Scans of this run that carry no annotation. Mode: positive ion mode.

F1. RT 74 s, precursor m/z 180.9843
strong (>30%): 101.002
medium (5-30%): 162.974 141.958 141.009 123.993 137.097 142.944 97.973 119.083 120.974 105.981 132.941 140.009 153.959 134.917 144.983 178.963 179.120 101.123 149.970 180.986
weak (<5%): 102.999

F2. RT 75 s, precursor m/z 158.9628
strong (>30%): 116.005 106.999 97.994 146.006 137.000
medium (5-30%): 117.003 125.011 141.957 147.005 138.001 113.964 133.982 120.002 152.137 126.003 97.968 142.980 129.005 144.036 98.993 107.995 157.010

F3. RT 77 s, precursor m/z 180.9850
strong (>30%): 101.003
medium (5-30%): 159.967 162.970 102.998 144.990 134.956 97.967 180.982 116.930 179.070 84.962 153.991 155.115 122.104 140.010 163.974 113.964 109.998 149.941
weak (<5%): 141.959

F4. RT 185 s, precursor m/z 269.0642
strong (>30%): 269.063 225.073
medium (5-30%): 267.127 185.088 213.112 226.074 191.062 203.143
weak (<5%): 64.978 267.173 175.946 179.035 105.078 109.031 251.134 211.204 212.056 230.089 236.120 171.114 97.028 149.135

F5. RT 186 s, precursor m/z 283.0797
strong (>30%): 283.079 205.129 239.090 207.098
medium (5-30%): 281.137 122.057 183.134 206.133 245.109 265.146 240.089 143.957 219.077 172.087 193.123 228.121 261.086 207.138 268.064 125.093 198.033 206.053

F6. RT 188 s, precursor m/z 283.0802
strong (>30%): 283.079 205.130 281.138
medium (5-30%): 183.136 239.089 207.098 218.098 220.057 151.069 163.148 212.082 208.107 95.085 133.098 251.127 263.129 123.040 163.113 179.979 140.143 180.003
weak (<5%): 214.046

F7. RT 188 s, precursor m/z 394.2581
strong (>30%): 394.255
medium (5-30%): 234.182
weak (<5%): 351.148 183.061 235.189 319.128 363.151 315.151 315.204 261.044 351.000 373.199 391.205 95.054 211.045 217.129 305.122 345.096 196.108 239.087 318.065 392.173

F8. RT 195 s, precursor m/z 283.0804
strong (>30%): 283.080 239.089
medium (5-30%): 281.136
weak (<5%): 240.089 223.092 199.097 207.098 239.121 162.973 241.092 215.066 205.130 205.089 171.066 167.071 179.022 255.107 99.046 222.063 168.068 219.054 245.023

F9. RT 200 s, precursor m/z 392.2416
strong (>30%): 392.240
medium (5-30%): 234.182 252.200
weak (<5%): 135.117 266.163 365.165 183.068 342.043 301.101 309.016 133.070 246.994 365.329 338.064 212.195 277.146 285.901 390.261 253.197 291.237 331.194 375.237

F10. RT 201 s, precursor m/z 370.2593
strong (>30%): 212.200 142.123
medium (5-30%): 368.251 330.358 128.108 170.154 367.100 127.071 350.256 158.928 214.912 155.068 55.914 143.123 263.126 228.074 252.084 293.926 213.202 165.102 240.919 272.103

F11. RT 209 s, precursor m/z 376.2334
strong (>30%): 376.233
medium (5-30%): 358.222 374.207 315.053 281.146 295.111 152.047 261.148 279.194 331.212 213.206 295.939 313.120 318.876 169.022 242.894 263.201 277.086 326.196 339.097 351.135 171.122

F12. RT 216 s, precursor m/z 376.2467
strong (>30%): 376.246
medium (5-30%): 354.263 355.268 356.274
weak (<5%): 189.090 167.072 331.174 212.200 324.405 327.168 161.094 239.891 173.099 303.128 342.186 341.866 355.192 109.102 267.999 286.174 359.217 245.182

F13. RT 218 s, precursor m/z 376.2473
strong (>30%): 376.244
medium (5-30%): 355.266 135.116 356.275 358.241 313.206 174.027 253.878 263.126 228.140 174.108
weak (<5%): 145.101 316.902 357.266 374.220 146.098 299.131 238.051 260.129 365.340 252.864 326.196

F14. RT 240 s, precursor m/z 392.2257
strong (>30%): 392.224
medium (5-30%): 376.248 377.254 135.123 119.085 350.184 118.030 179.078 313.179 343.147 163.111 366.912 264.849 340.160 390.262 313.923 374.209 162.103 199.076 214.917 380.074 205.006

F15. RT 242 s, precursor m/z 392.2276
strong (>30%): 392.229
medium (5-30%): 262.181 376.240 361.061 192.079 324.251 331.995 346.239 306.187 149.031 308.236 154.076 205.083 288.167 369.873 231.102 342.197 224.902 304.109 247.131 349.146 378.230

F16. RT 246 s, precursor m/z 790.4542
strong (>30%): 376.244 437.191
medium (5-30%): 377.252 438.193 234.183 394.828 378.244 294.947 303.128 443.129 733.006 542.810 466.967 500.800 504.352
weak (<5%): 685.004 556.749 639.724 693.778 733.367

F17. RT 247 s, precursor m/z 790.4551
strong (>30%): 376.246 437.195 377.249
medium (5-30%): 234.184 438.194 378.254
weak (<5%): 453.170 713.188 436.126 701.848 657.923 704.249 373.946 436.293 613.785 329.110 690.866 164.923 405.105 507.754 653.724 666.913

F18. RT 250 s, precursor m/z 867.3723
strong (>30%): 453.166 454.169
medium (5-30%): 455.171 352.849 363.243 577.389 371.011 396.693 404.973 456.034 453.538 437.188 461.880 692.227 100.999 367.218 589.325 640.837 735.730 809.147
weak (<5%): 453.234 363.208

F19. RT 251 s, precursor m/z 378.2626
strong (>30%): 378.263
medium (5-30%): 376.246 234.182 167.069 341.224
weak (<5%): 235.191 185.013 247.191 319.101 370.330 165.053 209.059 302.308 331.223 331.712 273.309 295.190 242.922 301.087 223.109 235.131 363.217

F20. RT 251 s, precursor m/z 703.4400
strong (>30%): 363.214
medium (5-30%): 364.218 437.191 438.196 364.249 365.216 361.192 349.206 149.104 526.798 381.221 543.066 623.702 362.709 404.253 239.162 586.257 236.991 163.113 226.949 595.804

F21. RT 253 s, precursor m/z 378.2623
strong (>30%): 378.261
medium (5-30%): 376.246 234.182
weak (<5%): 341.232 199.029 363.218 211.092 167.069 360.718 129.096 163.155 145.070 154.012 221.823 201.115 181.060 344.872 360.200 167.000 199.161 125.091 277.952

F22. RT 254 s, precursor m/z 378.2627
strong (>30%): 378.262
medium (5-30%): 376.246 234.183
weak (<5%): 363.217 199.169 341.234 181.158 163.146 369.713 282.148 342.234 235.190 278.221 262.294 361.217 163.011 288.029 315.070 278.257 144.072 190.027 269.741

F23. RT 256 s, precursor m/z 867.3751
strong (>30%): 453.168 454.171
medium (5-30%): 455.169
weak (<5%): 456.170 437.225 453.247 140.981

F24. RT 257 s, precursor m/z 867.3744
strong (>30%): 453.168
medium (5-30%): 454.172 455.168 437.186 456.166
weak (<5%): 712.370 438.205 718.241 753.647 758.019 363.209 454.269 584.773 301.184 620.807 132.980 476.342 477.742 455.232 379.266

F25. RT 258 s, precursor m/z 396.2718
strong (>30%): 396.269 394.253
medium (5-30%): 376.242 393.386 152.941 283.074 236.139 378.269 205.945 354.230 249.247 335.219 366.169 369.173 155.045 222.099 394.182 316.902 329.136 343.232 261.157 318.023

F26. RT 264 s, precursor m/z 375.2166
strong (>30%): 373.194 167.063 234.183 165.053 331.399 251.038 163.034 357.217 277.218 355.257 187.105 263.119 246.999 375.214 139.101 328.193 147.008 281.135 371.144 333.152 296.007
medium (5-30%): 354.267

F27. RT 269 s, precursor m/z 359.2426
strong (>30%): 359.240
medium (5-30%): 212.208 274.184 209.038 357.270 167.036 105.068 357.198 159.084 151.110 317.165 139.101 181.108 280.205
weak (<5%): 280.905

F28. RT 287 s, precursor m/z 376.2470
strong (>30%): 376.245
medium (5-30%): 234.183
weak (<5%): 235.184 300.285 184.790 161.093 297.910 355.271 157.101 354.147 338.220 309.894 235.152 358.090 286.156 371.743 112.984 199.166 203.067 275.157 333.039 336.239

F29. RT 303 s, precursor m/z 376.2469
strong (>30%): 376.246
medium (5-30%): 374.232 333.172
weak (<5%): 219.918 351.186 303.073 315.211 220.926 181.052 138.131 151.074 234.180 374.092 193.082 235.128 352.135 253.010 288.945 362.966 181.076 197.116 215.081

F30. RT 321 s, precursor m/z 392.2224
strong (>30%): 392.221
weak (<5%): 317.198 346.242 313.182 291.186 347.241 267.108 322.736 359.225 345.836 345.116 390.277 235.118 330.885 184.985 249.081 301.221 331.139 351.224 367.877 210.179 219.128

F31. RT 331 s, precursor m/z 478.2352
strong (>30%): 478.232
weak (<5%): 442.060 173.098 450.829 376.235 378.404 377.255 260.042 274.062

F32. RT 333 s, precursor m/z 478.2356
strong (>30%): 478.233
weak (<5%): 183.073 367.015 373.175 392.241 325.154 355.177 395.140 461.096 387.239 476.284 401.148 437.119 162.097 167.800 443.266 317.122 353.136 229.126 392.028

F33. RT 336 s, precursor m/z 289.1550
strong (>30%): 289.154
medium (5-30%): 233.093 287.162
weak (<5%): 275.202 287.312 229.077 133.101 155.102 249.119 281.042 109.104 205.160 99.102 181.121 189.063 163.108 251.174 267.100 190.876 191.144 219.177 228.062

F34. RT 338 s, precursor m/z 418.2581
strong (>30%): 418.258
medium (5-30%): 349.163 358.230 197.046 251.092 291.133 245.229 342.215 171.119 317.211 277.125 333.189 210.058 211.060 267.128 287.104 313.109 314.240 367.172 234.180 343.188 371.147

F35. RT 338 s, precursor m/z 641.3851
strong (>30%): 333.203
medium (5-30%): 207.098 334.206 287.162 315.190 206.126 376.241 247.129
weak (<5%): 337.173 316.199 208.101 367.175 195.093 335.207 346.229 331.180 121.025 288.163 355.182 223.132 173.095 332.197

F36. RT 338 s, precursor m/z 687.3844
strong (>30%): 376.247 379.204 381.225 377.249
medium (5-30%): 418.256 355.183 419.259 377.170 380.214 396.265 378.249 309.139 333.204 337.173 223.138 315.191 372.173 522.262 246.137 639.115 285.101 553.017

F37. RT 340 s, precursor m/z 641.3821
strong (>30%): 333.202
medium (5-30%): 207.098 247.130 334.207 287.161 206.126 315.196 355.181
weak (<5%): 335.209 248.134 349.166 504.262 288.168 350.166 583.334 333.090 348.280 140.148 281.052 331.165 333.058 543.313

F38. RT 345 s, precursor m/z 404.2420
strong (>30%): 404.241
medium (5-30%): 344.216 337.169
weak (<5%): 119.092 355.168 201.165 373.206 171.119 318.871 352.086 364.674 151.066 253.108 255.132 138.014 402.199 314.946 327.249 275.193 229.009 279.059 323.133

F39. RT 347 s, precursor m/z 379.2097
strong (>30%): 379.209
medium (5-30%): 202.106 376.246 377.243 322.242 142.088 161.103 62.911 117.093 341.251 367.183 95.087 351.211
weak (<5%): 263.943 183.115 351.373 236.237 265.167 107.052 124.078 129.051 155.112

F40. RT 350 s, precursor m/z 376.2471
strong (>30%): 376.248
medium (5-30%): 358.230 349.172 199.164 122.097 297.142 344.380 137.064 202.087 296.062 235.140 273.187 291.009 243.940 274.227 280.905 355.201 361.174 374.288 294.964 304.231 309.138

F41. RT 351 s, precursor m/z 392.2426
strong (>30%): 392.241
medium (5-30%): 346.234 149.024 349.167 291.193
weak (<5%): 347.236 351.215 346.929 348.195 364.153 351.153 124.111 289.056 153.047 306.080 359.293 328.020 338.184 352.223 359.233 313.080 179.101

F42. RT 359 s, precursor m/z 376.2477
strong (>30%): 376.247 279.192
medium (5-30%): 357.925 253.083 243.027 121.070 296.161 359.116 226.960 233.078 331.164 220.924 280.188 288.941 292.120 116.992 188.043 374.224 177.062 119.005 191.032 265.170

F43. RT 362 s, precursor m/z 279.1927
strong (>30%): 279.193 277.177
medium (5-30%): 123.115 277.215 163.151 198.961 238.144 261.971 181.137 254.065 145.101 248.023 99.082 231.089 151.109 235.995 263.129 147.120 148.092 209.155 116.932 162.927

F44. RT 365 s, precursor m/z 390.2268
strong (>30%): 390.226
medium (5-30%): 275.162
weak (<5%): 249.143 293.210 351.238 388.251 229.070 315.188 368.183 277.172 235.127 174.208 359.220 291.165 289.173 234.161 321.886 348.860 361.238 346.233 355.024 349.178

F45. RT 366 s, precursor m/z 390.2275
strong (>30%): 390.225
medium (5-30%): 334.057 347.007 352.878 156.100 370.110 153.052
weak (<5%): 182.947 354.375 367.183 321.018 151.108 213.921 249.920 351.220 350.821 191.145 227.170 237.925 135.040 276.956 357.199

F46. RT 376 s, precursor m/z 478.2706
strong (>30%): 478.269
medium (5-30%): 333.169 446.537 301.221 463.198 362.196 402.262 367.195 437.324 305.109 442.276 474.801
weak (<5%): 363.220 330.057 248.211 302.210

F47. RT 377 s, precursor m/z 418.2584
strong (>30%): 418.257
medium (5-30%): 333.174 341.172 207.097 246.152 266.214 373.185 385.139 349.171 198.064 335.145 375.201 156.099 235.137 349.287 336.152 351.198 369.180 157.054 255.059 320.191 336.250

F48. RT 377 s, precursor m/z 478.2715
strong (>30%): 478.269
weak (<5%): 406.213 439.774 302.113 454.156 403.132 201.849 259.089 307.219 357.202 470.831 249.080 338.186 203.027 295.233 409.156

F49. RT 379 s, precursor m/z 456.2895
strong (>30%): 406.249 424.260 456.288 407.254 408.244 425.265 438.273
medium (5-30%): 426.262 175.113 370.271 371.273 228.113 439.279 440.271 246.121 208.172 409.251 427.263 377.204 229.123 402.302 156.057

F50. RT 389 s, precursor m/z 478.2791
strong (>30%): 478.276 396.271
medium (5-30%): 156.102 216.120 397.279 418.257 157.106 174.112 199.115 419.264 97.105 342.185 343.220 239.109 337.256 88.102 156.058 198.111 224.194 354.265 382.168 476.288

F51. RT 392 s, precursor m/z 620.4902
strong (>30%): 360.250
medium (5-30%): 361.254 283.223 284.229 362.247
weak (<5%): 575.805 304.060 427.259 229.099 520.452 285.234 360.183 180.097 284.160 338.270 613.256 407.222 376.211 494.215 562.308 363.224 363.273

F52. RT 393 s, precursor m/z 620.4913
strong (>30%): 360.251 361.254
medium (5-30%): 283.221 554.131 455.804 320.007 401.185 236.910 362.249 313.207 279.157 534.214 311.178 382.889
weak (<5%): 371.169 284.224

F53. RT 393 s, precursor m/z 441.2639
strong (>30%): 360.252 361.253
medium (5-30%): 362.256 363.263 376.220 422.212 392.187 323.158 393.193 401.241 185.083 343.227 357.190 438.395 402.234 400.189 438.261 220.943 363.204 178.094

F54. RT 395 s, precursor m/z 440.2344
strong (>30%): 360.253
medium (5-30%): 361.253 362.255 405.711 162.093 287.995 223.098 363.251 396.230 376.218 259.100 338.273 422.208 361.194 363.205 235.140 359.245 219.140 258.146 184.104 336.156 395.188

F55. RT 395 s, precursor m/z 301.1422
strong (>30%): 301.141
medium (5-30%): 299.198
weak (<5%): 299.307 171.119 189.166 267.200 219.098 161.104 163.110 229.160 233.163 161.126 273.183 286.226 177.096 189.073 252.969 133.101 189.983 209.156 154.983 179.085

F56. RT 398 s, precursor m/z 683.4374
strong (>30%): 683.432
medium (5-30%): 361.253 169.050 551.271 570.326 627.817 240.153 291.235 471.345 307.722 425.209 371.165 606.390 243.117 348.283 423.221 360.249 503.300

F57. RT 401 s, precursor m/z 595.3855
strong (>30%): 595.381
medium (5-30%): 215.093 245.126 319.114 100.081 381.174 353.200 573.107 577.073 360.247 330.126 257.127 321.240 360.211 488.310 257.152 288.941 298.918 479.309 540.762 331.118 393.118

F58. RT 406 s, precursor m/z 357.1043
strong (>30%): 357.105 255.164 355.290 336.247 245.110 144.094 144.984 198.106 151.034 341.209 188.075 259.029 249.263 136.048 302.151 332.317 354.357 136.927 273.894 312.158 339.224
medium (5-30%): 163.146

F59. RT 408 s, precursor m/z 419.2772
strong (>30%): 419.275
medium (5-30%): 375.183 371.206 319.174 338.241
weak (<5%): 355.264 387.279 127.042 350.884 390.242 387.248 321.244 373.145 226.948 265.118 314.886 343.056 344.228 300.910 321.168 399.154 227.095

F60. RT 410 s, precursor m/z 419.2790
strong (>30%): 419.278
weak (<5%): 319.165 293.133 353.226 333.105 159.074 360.247 319.222 417.236 245.129 301.176 396.907 305.196 363.220 350.892 356.954 262.010 350.799 375.161 392.415 121.103 222.909

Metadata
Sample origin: Cyanobacteria
Mass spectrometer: maXis
Preparation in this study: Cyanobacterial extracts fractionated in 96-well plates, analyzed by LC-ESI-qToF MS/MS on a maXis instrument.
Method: LC-ESI-qToF MS/MS, maXis
Dataset: Cyanobacteria
MassIVE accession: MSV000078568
